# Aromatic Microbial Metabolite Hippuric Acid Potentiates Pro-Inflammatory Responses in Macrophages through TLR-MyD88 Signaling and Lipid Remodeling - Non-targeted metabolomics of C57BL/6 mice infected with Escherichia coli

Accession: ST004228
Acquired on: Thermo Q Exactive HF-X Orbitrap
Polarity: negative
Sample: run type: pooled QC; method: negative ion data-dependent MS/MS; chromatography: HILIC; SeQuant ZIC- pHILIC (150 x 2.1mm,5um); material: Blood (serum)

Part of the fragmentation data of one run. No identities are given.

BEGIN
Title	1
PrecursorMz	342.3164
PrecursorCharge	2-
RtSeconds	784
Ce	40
M/Z, RA %
55.453, 9
55.588, 8
55.921, 9
57.456, 8
62.964, 16
65.538, 10
72.080, 13
78.959, 34
79.605, 12
106.606, 10
192.356, 11
233.360, 14
298.840, 32
299.567, 11
303.325, 21
342.316, 100
621.003, 11
END

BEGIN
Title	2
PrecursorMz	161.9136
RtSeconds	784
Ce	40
M/Z, RA %
115.921, 100
127.900, 3
144.891, 4
161.914, 15
END

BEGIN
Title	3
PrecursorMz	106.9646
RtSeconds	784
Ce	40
M/Z, RA %
62.608, 16
67.479, 14
76.980, 37
78.959, 100
97.541, 15
105.415, 15
END

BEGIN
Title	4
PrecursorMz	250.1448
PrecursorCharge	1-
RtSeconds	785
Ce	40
M/Z, RA %
78.959, 32
99.134, 3
178.051, 6
216.850, 16
217.849, 5
228.034, 5
231.875, 26
232.874, 7
244.856, 6
250.145, 100
END

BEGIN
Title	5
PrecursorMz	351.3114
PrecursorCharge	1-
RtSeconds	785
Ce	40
M/Z, RA %
78.959, 21
156.946, 83
174.957, 100
END

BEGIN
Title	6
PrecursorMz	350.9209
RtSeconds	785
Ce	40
M/Z, RA %
78.959, 22
156.946, 81
174.957, 100
304.246, 2
END

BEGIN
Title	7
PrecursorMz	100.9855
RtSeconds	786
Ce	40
M/Z, RA %
61.197, 46
73.029, 100
END

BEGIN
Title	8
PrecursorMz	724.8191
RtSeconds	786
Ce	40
M/Z, RA %
65.968, 9
69.983, 8
78.959, 15
156.946, 55
174.957, 93
180.034, 8
258.884, 12
276.893, 12
336.871, 31
350.918, 11
354.883, 18
372.893, 100
548.857, 12
END

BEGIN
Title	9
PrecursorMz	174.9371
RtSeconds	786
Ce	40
M/Z, RA %
78.959, 44
156.946, 100
END

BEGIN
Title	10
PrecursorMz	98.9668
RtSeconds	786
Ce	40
M/Z, RA %
81.656, 100
END

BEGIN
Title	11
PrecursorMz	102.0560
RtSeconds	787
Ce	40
M/Z, RA %
102.056, 100
END

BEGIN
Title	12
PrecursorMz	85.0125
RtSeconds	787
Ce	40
M/Z, RA %
68.464, 89
72.717, 100
77.191, 95
END

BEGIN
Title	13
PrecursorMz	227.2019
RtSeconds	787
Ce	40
M/Z, RA %
59.962, 4
78.959, 83
93.034, 5
115.929, 6
121.029, 5
163.976, 13
164.986, 4
178.884, 14
182.855, 7
191.779, 4
191.984, 4
194.959, 7
196.895, 34
227.202, 100
END

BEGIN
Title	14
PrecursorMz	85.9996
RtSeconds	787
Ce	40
M/Z, RA %
52.458, 8
61.973, 8
67.130, 7
86.000, 100
END

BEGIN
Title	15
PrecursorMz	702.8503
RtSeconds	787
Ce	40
M/Z, RA %
78.959, 15
126.020, 11
156.946, 51
174.957, 100
350.922, 60
640.129, 15
END

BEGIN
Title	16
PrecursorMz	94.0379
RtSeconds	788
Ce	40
M/Z, RA %
66.035, 5
76.970, 9
94.038, 100
END

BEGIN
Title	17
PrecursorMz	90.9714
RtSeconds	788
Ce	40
M/Z, RA %
59.967, 6
74.991, 100
90.971, 2
END

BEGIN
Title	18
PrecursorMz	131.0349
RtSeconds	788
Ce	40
M/Z, RA %
56.988, 88
57.141, 100
73.312, 85
74.883, 81
END

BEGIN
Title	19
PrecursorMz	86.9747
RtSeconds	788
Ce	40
M/Z, RA %
78.959, 100
END

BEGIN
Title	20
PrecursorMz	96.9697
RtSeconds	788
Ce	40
M/Z, RA %
78.959, 100
78.967, 30
96.970, 14
END

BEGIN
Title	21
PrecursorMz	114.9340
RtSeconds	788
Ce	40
M/Z, RA %
77.873, 3
97.931, 33
114.934, 100
END

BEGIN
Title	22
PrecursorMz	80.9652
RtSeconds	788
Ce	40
M/Z, RA %
78.959, 47
80.965, 100
END

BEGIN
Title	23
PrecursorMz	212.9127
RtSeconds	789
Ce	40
M/Z, RA %
60.946, 5
78.959, 100
141.858, 5
182.854, 9
197.991, 12
212.912, 23
END

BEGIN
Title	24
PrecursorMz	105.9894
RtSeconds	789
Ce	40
M/Z, RA %
59.996, 100
73.967, 7
78.959, 12
END

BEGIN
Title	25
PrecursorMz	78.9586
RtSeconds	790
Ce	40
M/Z, RA %
78.919, 1
78.959, 100
END

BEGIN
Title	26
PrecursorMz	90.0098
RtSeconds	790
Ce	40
M/Z, RA %
56.384, 3
82.209, 3
90.010, 100
END

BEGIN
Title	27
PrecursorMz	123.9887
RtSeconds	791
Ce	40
M/Z, RA %
50.455, 100
62.529, 91
84.659, 98
85.932, 90
END

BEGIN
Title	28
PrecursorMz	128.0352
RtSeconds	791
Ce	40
M/Z, RA %
54.772, 53
83.324, 53
126.498, 55
126.509, 63
128.035, 100
END

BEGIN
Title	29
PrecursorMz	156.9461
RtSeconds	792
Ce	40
M/Z, RA %
78.959, 100
156.946, 82
END

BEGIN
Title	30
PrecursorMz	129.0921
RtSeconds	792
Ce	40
M/Z, RA %
70.772, 34
129.092, 100
END

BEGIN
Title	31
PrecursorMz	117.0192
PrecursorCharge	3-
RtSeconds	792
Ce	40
M/Z, RA %
55.821, 3
73.029, 3
79.203, 2
99.926, 100
111.057, 3
159.708, 3
207.601, 3
216.507, 3
317.130, 3
END

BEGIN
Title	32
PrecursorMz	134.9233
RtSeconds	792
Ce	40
M/Z, RA %
107.050, 100
END

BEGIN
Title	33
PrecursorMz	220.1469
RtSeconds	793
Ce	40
M/Z, RA %
148.053, 6
198.158, 1
205.123, 26
220.148, 100
END

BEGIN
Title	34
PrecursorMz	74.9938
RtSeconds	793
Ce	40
M/Z, RA %
59.967, 55
60.254, 5
68.463, 5
72.785, 5
74.990, 37
74.994, 100
END

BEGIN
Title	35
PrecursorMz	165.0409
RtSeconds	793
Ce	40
M/Z, RA %
74.991, 14
121.029, 57
136.052, 8
147.893, 8
149.009, 100
165.041, 22
END

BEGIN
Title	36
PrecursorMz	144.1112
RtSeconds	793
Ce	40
M/Z, RA %
72.443, 43
99.926, 100
100.233, 46
108.337, 43
113.026, 49
114.439, 50
END

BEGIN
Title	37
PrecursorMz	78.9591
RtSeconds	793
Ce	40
M/Z, RA %
78.919, 1
78.959, 100
END

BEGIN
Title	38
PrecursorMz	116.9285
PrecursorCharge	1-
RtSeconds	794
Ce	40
M/Z, RA %
61.392, 4
78.398, 5
100.926, 100
END

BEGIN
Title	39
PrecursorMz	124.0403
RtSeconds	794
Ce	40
M/Z, RA %
70.653, 35
72.273, 33
78.959, 70
94.030, 36
98.356, 34
112.198, 33
124.040, 100
END

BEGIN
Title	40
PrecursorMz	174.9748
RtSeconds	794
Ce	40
M/Z, RA %
78.959, 46
156.946, 100
END
